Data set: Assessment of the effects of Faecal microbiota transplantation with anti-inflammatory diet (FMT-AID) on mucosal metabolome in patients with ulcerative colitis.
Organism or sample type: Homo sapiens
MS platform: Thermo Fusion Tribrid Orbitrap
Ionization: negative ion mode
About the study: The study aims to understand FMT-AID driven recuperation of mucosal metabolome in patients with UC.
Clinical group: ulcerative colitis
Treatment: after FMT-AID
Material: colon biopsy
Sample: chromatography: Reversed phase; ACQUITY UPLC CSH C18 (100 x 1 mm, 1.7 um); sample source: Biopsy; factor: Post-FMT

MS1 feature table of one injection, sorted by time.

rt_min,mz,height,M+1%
6.38,199.8050,2.2e4,-
6.38,121.9439,2.1e4,-
6.38,448.0743,1.8e4,-
6.38,237.9305,1.7e4,-
6.38,709.3173,1.6e4,-
6.38,763.8594,1.4e4,-
6.38,166.9750,1.4e4,-
6.38,236.8780,1.3e4,-
6.38,365.8839,1.3e4,-
6.41,206.0459,2.4e5,-
6.41,565.0488,1.8e5,17
6.41,226.9661,5.3e4,-
6.41,146.9232,4.2e4,-
6.41,287.0151,4.0e4,-
6.41,180.8996,3.8e4,-
6.41,236.9297,3.5e4,-
6.41,414.2141,3.5e4,-
6.41,220.0650,2.6e4,-
6.41,193.9520,2.4e4,-
6.41,161.9135,1.9e4,-
6.41,155.8655,1.8e4,-
6.41,238.9371,1.5e4,-
6.44,158.9785,2.2e5,14
6.44,258.9162,5.9e4,-
6.44,411.1277,5.2e4,-
6.44,414.1266,5.1e4,-
6.44,628.0714,4.1e4,21
6.44,477.5664,3.9e4,-
6.44,628.0572,3.2e4,30
6.44,201.0769,2.7e4,-
6.44,252.9165,2.3e4,-
6.44,324.5296,2.0e4,-
6.44,416.1240,1.8e4,-
6.44,114.9898,1.6e4,-
6.44,232.9320,1.6e4,-
6.44,232.9446,1.5e4,-
6.44,259.9340,1.5e4,-
6.44,199.0014,1.4e4,-
6.44,271.9297,1.3e4,-
6.44,240.9289,1.3e4,-
6.44,170.9441,1.3e4,-
6.44,104.9280,1.2e4,-
6.47,172.0979,2.6e4,-
6.47,246.8867,2.5e4,-
6.47,189.9316,2.5e4,-
6.47,207.9187,1.8e4,-
6.47,289.9345,1.8e4,-
6.47,490.8181,1.3e4,-
6.50,190.9285,2.5e5,-
6.50,242.9437,1.7e5,-
6.50,315.0967,1.2e5,-
6.50,104.9538,6.1e4,-
6.50,178.0509,5.2e4,-
6.50,135.0298,4.1e4,-
6.50,219.9516,3.6e4,-
6.50,203.0925,2.6e4,-
6.50,299.9195,2.5e4,-
6.50,383.0844,2.1e4,-
6.50,148.9496,2.1e4,-
6.50,232.9149,2.1e4,-
6.50,557.2828,1.5e4,-
6.53,102.9567,1.7e5,-
6.53,180.9731,1.1e5,-
6.53,184.9159,5.8e4,-
6.53,177.9570,5.4e4,-
6.53,237.0771,5.0e4,-
6.53,854.3919,4.1e4,-
6.53,146.9612,4.0e4,-
6.53,153.8685,3.1e4,-
6.53,175.9594,3.0e4,-
6.53,318.1462,2.1e4,-
6.53,627.1232,1.7e4,-
6.53,257.0071,1.6e4,-
6.53,197.9631,1.6e4,-
6.53,300.9026,1.5e4,-
6.53,206.9677,1.3e4,-
6.53,362.9413,1.2e4,-
6.55,606.0755,2.6e5,19
6.55,129.9757,1.7e5,-
6.55,285.9089,1.6e5,-
6.55,163.8973,6.7e4,-
6.55,119.9469,6.6e4,-
6.55,252.0880,5.9e4,-
6.55,197.8080,5.2e4,-
6.55,378.9190,3.0e4,-
6.55,231.8714,2.5e4,-
6.55,902.4391,1.8e4,-
6.55,460.1081,1.7e4,-
6.55,169.9917,1.6e4,-
6.55,421.8841,1.5e4,-
6.55,124.8945,1.3e4,-
6.55,389.0691,1.3e4,-
6.58,392.1205,1.7e5,16
6.58,310.9314,7.0e4,-
6.58,588.2437,3.4e4,-
6.58,175.0611,1.4e4,-
6.61,872.4867,7.2e4,43
6.61,211.9181,5.8e4,-
6.61,101.9413,5.4e4,-
6.61,243.1716,3.1e4,-
